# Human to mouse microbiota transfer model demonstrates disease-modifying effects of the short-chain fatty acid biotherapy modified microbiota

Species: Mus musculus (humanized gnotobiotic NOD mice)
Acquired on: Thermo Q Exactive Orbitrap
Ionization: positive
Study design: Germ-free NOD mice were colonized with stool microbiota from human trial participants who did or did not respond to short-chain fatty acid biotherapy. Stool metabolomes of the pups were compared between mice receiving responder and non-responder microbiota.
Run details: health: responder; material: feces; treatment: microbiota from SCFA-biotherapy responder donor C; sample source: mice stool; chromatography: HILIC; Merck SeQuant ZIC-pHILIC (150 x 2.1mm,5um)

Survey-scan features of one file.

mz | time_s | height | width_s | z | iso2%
298.177 | 462 | 9.6e5 | 8 | - | -
230.139 | 463 | 2.9e6 | 18 | - | -
264.109 | 463 | 2.5e6 | 13 | - | -
367.150 | 463 | 2.2e6 | 20 | - | -
258.098 | 463 | 1.5e6 | 9 | - | -
297.109 | 463 | 1.4e6 | 34 | - | -
334.105 | 463 | 1.4e6 | 8 | - | -
215.056 | 463 | 1.4e6 | 9 | - | -
325.104 | 463 | 1.2e6 | 7 | - | -
162.076 | 463 | 1.1e6 | 9 | - | -
142.098 | 464 | 5.2e6 | 10 | - | -
295.080 | 464 | 3.7e6 | 11 | - | -
408.312 | 464 | 3.3e6 | 11 | - | -
195.114 | 464 | 2.6e6 | 14 | - | -
364.224 | 464 | 2.5e6 | 14 | - | -
658.199 | 464 | 1.8e6 | 9 | - | -
338.123 | 464 | 1.7e6 | 31 | - | -
369.178 | 464 | 1.6e6 | 7 | - | -
373.274 | 465 | 1.5e6 | 11 | - | -
341.263 | 465 | 1.1e6 | 6 | - | -
318.117 | 465 | 1.1e6 | 21 | - | -
163.087 | 465 | 1.1e6 | 10 | - | -
231.134 | 466 | 5.2e6 | 18 | - | -
266.102 | 466 | 5.2e6 | 33 | - | -
248.150 | 466 | 3.0e6 | 19 | - | -
507.284 | 466 | 2.6e6 | 11 | - | -
224.113 | 466 | 2.1e6 | 12 | - | -
201.076 | 466 | 1.5e6 | 17 | - | -
149.071 | 466 | 1.2e6 | 10 | - | -
371.193 | 466 | 1.2e6 | 7 | - | -
208.061 | 466 | 1.1e6 | 12 | - | -
290.103 | 467 | 3.7e6 | 14 | - | -
255.134 | 467 | 3.6e6 | 59 | - | -
385.213 | 467 | 2.4e6 | 14 | - | -
277.129 | 467 | 2.2e6 | 9 | - | -
195.066 | 467 | 1.6e6 | 14 | - | -
358.150 | 467 | 1.3e6 | 35 | - | -
282.146 | 467 | 1.2e6 | 15 | - | -
241.155 | 467 | 1.0e6 | 5 | - | -
178.087 | 467 | 1.0e6 | 7 | - | -
344.171 | 467 | 9.8e5 | 9 | - | -
257.134 | 467 | 9.4e5 | 32 | - | -
152.071 | 468 | 2.5e6 | 15 | - | -
108.045 | 468 | 1.1e6 | 5 | - | -
193.109 | 468 | 1.1e6 | 14 | - | -
383.182 | 468 | 1.1e6 | 10 | - | -
125.071 | 468 | 1.0e6 | 10 | - | -
368.147 | 469 | 2.4e6 | 22 | - | -
255.087 | 469 | 2.2e6 | 25 | - | -
226.092 | 469 | 1.1e6 | 12 | - | -
365.146 | 470 | 4.5e6 | 14 | - | -
233.103 | 470 | 3.3e6 | 25 | - | -
346.150 | 470 | 2.6e6 | 24 | - | -
181.098 | 470 | 1.7e6 | 18 | - | -
182.049 | 470 | 1.4e6 | 14 | - | -
383.218 | 470 | 1.1e6 | 10 | - | -
316.191 | 470 | 4.0e6 | 14 | - | -
298.128 | 470 | 3.5e6 | 50 | - | -
221.091 | 470 | 3.5e6 | 13 | - | -
289.071 | 470 | 1.3e6 | 14 | - | -
412.162 | 470 | 1.2e6 | 16 | - | -
139.051 | 470 | 1.0e6 | 9 | - | -
249.088 | 470 | 9.8e5 | 8 | - | -
184.097 | 471 | 5.1e6 | 29 | - | -
493.142 | 471 | 3.8e6 | 10 | - | -
300.144 | 471 | 3.1e6 | 35 | - | -
234.088 | 471 | 2.0e6 | 12 | - | -
210.088 | 471 | 1.7e6 | 18 | - | -
437.193 | 471 | 1.4e6 | 15 | - | -
306.134 | 471 | 1.1e6 | 11 | - | -
166.087 | 472 | 5.2e6 | 14 | - | -
260.092 | 472 | 3.7e6 | 18 | - | -
276.108 | 472 | 3.1e6 | 25 | - | -
322.128 | 472 | 2.3e6 | 37 | - | -
235.061 | 472 | 1.4e6 | 16 | - | -
195.077 | 472 | 1.1e6 | 27 | - | -
229.091 | 472 | 1.0e6 | 16 | - | -
409.165 | 472 | 9.3e5 | 8 | - | -
198.088 | 473 | 4.3e6 | 17 | - | -
333.158 | 473 | 3.4e6 | 17 | - | -
269.162 | 473 | 1.7e6 | 19 | - | -
227.128 | 473 | 1.3e6 | 39 | - | -
167.082 | 473 | 1.1e6 | 54 | - | -
303.171 | 473 | 9.5e5 | 7 | - | -
330.118 | 474 | 1.1e6 | 11 | - | -
191.111 | 474 | 1.0e6 | 47 | - | -
400.160 | 474 | 9.5e5 | 12 | - | -
301.120 | 474 | 9.3e5 | 15 | - | -
253.119 | 475 | 4.8e6 | 32 | - | -
120.056 | 475 | 2.0e6 | 12 | - | -
190.087 | 475 | 1.8e6 | 9 | - | -
324.108 | 475 | 1.6e6 | 28 | - | -
263.114 | 475 | 1.6e6 | 14 | - | -
452.165 | 475 | 1.4e6 | 19 | - | -
329.171 | 475 | 9.4e5 | 50 | - | -
322.213 | 476 | 2.1e6 | 47 | - | -
397.113 | 476 | 2.0e6 | 33 | - | -
242.075 | 476 | 1.7e6 | 15 | - | -
285.095 | 476 | 1.6e6 | 32 | - | -
134.081 | 476 | 1.6e6 | 13 | - | -
